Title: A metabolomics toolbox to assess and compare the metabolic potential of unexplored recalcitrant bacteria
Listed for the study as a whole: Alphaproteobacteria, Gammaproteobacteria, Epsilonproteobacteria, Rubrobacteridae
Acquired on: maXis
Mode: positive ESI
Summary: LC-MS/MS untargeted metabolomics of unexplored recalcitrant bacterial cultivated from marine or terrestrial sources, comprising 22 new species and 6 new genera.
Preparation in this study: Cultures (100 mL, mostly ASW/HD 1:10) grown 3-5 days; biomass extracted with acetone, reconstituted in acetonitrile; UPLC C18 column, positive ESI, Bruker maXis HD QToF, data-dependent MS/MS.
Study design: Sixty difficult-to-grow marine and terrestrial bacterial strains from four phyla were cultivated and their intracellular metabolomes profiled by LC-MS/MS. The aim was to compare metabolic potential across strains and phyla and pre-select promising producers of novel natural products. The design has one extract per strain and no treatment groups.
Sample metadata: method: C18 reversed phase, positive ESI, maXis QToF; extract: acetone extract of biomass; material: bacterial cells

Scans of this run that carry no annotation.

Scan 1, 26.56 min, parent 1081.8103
758.5166 1
759.0157 1
771.5234 2
799.5564 2
800.5589 1
1081.8085 100

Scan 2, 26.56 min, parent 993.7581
736.5026 2
759.0150 1
993.7578 100

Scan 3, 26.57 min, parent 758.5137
69.0696 1
83.0855 1
309.2792 14
310.2824 3
311.2853 1
723.4917 1
723.9971 1
756.0365 1
756.5374 1
758.5149 100

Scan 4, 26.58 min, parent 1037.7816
727.4973 1
755.5289 2
1037.7839 100

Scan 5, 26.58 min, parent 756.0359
69.0697 4
309.2796 100
310.2833 23
756.0369 8

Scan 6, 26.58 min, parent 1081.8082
758.5143 2
759.0200 1
771.5228 3
772.5276 2
799.5546 3
800.5604 2
1081.8087 100

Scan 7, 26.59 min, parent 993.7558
736.5009 1
758.5116 1
993.7564 100

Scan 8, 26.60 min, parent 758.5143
309.2793 15
310.2827 4
756.0380 1
756.5383 1
758.5155 100

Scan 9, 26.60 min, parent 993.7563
758.5142 1
993.7563 100

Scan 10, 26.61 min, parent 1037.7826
727.4937 1
755.5269 2
756.5327 1
758.5156 1
841.5667 1
1037.7823 100

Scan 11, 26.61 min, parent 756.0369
69.0699 5
309.2790 100
310.2825 22
756.0362 9

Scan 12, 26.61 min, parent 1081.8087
758.5162 2
759.0151 2
759.5207 1
771.5204 3
772.5217 1
799.5533 3
800.5533 1
871.5742 1
1081.8071 100

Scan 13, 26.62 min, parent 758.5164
69.0696 1
309.2798 15
310.2833 4
756.0400 1
756.5387 1
758.5165 100

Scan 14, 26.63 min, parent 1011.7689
727.4957 1
729.5112 1
758.5164 1
759.0128 1
1009.7521 4
1011.7682 100

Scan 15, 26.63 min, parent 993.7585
758.5168 2
759.0133 1
993.7582 100

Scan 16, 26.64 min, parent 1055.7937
771.5216 2
772.5254 1
773.5386 1
774.5355 1
1053.7747 5
1055.7928 100

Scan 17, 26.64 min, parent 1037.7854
727.4954 2
755.5286 2
1037.7833 100

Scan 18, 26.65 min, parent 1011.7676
727.4954 1
729.5085 1
730.5165 1
758.5131 1
759.0167 1
1009.7512 3
1011.7681 100

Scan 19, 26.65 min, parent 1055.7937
771.5219 2
773.5380 2
774.5411 1
1053.7736 3
1055.7944 100

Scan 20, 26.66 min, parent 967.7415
309.2787 1
683.4694 1
685.4856 1
965.7235 4
967.7412 100

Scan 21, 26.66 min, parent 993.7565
758.5145 1
759.0151 1
993.7568 100

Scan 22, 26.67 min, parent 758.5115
81.0698 1
83.0857 1
309.2791 12
310.2828 3
756.0359 1
756.5387 1
758.5154 100

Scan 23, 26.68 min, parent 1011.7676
727.4948 1
729.5101 1
730.5151 1
1009.7487 2
1011.7670 100

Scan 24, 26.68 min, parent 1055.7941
771.5242 2
772.5256 1
773.5366 2
774.5353 1
845.5616 1
1053.7776 2
1055.7932 100

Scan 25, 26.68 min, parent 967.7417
683.4692 1
685.4830 1
965.7232 2
967.7405 100

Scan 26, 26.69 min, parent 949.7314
758.5160 2
759.0203 1
949.7304 100

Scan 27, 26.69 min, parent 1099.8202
759.0181 1
815.5501 3
816.5533 2
817.5635 3
818.5604 1
1097.8003 4
1099.8191 100

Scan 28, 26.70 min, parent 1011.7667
311.2923 1
727.4940 1
728.4982 1
729.5125 1
730.5132 1
801.5322 1
1009.7509 2
1011.7670 100

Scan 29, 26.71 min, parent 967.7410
685.4859 1
965.7241 2
967.7413 100

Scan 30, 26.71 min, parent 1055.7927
309.2785 1
311.2948 1
489.2678 1
771.5222 3
772.5247 1
773.5377 3
774.5419 1
845.5568 1
1053.7720 2
1055.7935 100

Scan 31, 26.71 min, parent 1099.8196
815.5482 3
816.5490 2
817.5632 4
818.5662 1
1097.8031 2
1099.8191 100

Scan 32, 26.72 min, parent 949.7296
759.0137 1
949.7301 100

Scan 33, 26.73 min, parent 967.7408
683.4724 1
685.4848 1
757.5074 1
965.7264 1
967.7414 100

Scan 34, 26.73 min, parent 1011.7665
727.4971 1
729.5104 1
1009.7520 1
1011.7678 100

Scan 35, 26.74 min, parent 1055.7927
311.2930 1
489.2656 1
771.5239 3
772.5263 1
773.5364 3
774.5406 1
845.5590 1
859.5720 1
1053.7769 2
1055.7927 100

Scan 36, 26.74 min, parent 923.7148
921.6228 1
921.6956 3
923.7147 100

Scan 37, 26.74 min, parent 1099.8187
815.5464 3
816.5533 2
817.5623 4
818.5643 1
1097.8018 1
1099.8187 100

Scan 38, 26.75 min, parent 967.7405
685.4860 1
965.7236 1
967.7408 100

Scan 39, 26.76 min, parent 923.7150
921.6967 3
922.1202 1
923.7147 100

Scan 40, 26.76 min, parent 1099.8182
815.5474 3
816.5514 2
817.5612 3
818.5665 2
889.5826 1
1097.7982 1
1099.8184 100

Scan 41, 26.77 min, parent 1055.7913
771.5220 2
772.5236 1
773.5348 2
774.5394 1
845.5558 1
1053.7781 2
1055.7920 100

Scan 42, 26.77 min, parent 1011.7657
727.4944 1
729.5105 1
1009.7513 2
1011.7673 100

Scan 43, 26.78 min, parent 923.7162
921.6993 2
923.7148 100

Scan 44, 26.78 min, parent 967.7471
683.4693 1
685.4827 1
965.7235 1
967.7406 100

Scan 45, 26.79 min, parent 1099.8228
533.2944 1
815.5486 4
816.5504 2
817.5641 4
818.5630 1
889.5834 1
903.6018 1
1097.8015 1
1099.8190 100

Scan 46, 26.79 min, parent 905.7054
904.6996 3
905.7035 100

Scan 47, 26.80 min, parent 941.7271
309.2798 6
337.3099 4
939.6952 5
941.7245 100

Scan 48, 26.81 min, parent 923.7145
921.7006 1
923.7149 100

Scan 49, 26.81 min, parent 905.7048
904.7043 2
905.7053 100

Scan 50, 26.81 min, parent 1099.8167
815.5502 3
816.5519 2
817.5647 3
818.5692 2
889.5825 1
1097.8063 2
1099.8204 100

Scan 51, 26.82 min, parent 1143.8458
859.5737 3
860.5748 2
861.5909 4
862.5962 2
1141.8331 2
1143.8457 100

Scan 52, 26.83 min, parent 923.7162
921.6992 1
923.7170 100

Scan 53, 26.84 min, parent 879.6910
877.6752 4
879.6898 100

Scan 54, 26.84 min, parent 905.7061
904.6994 3
905.7058 100

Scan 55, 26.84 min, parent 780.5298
309.2799 7
310.2824 2
745.5101 5
746.0112 5
746.5115 2
778.0491 2
780.5289 100

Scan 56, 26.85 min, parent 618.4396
583.4188 4
583.9185 4
618.4391 100

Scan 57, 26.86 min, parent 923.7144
921.6977 1
923.7164 100

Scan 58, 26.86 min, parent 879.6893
780.5273 1
781.0325 1
877.5858 1
877.6747 3
879.6906 100

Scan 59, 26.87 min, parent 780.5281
309.2792 6
310.2826 2
745.5121 2
746.0110 2
746.5093 1
778.0475 2
778.5565 1
780.5289 100

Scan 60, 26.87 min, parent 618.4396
583.4199 4
583.9193 3
618.4395 100
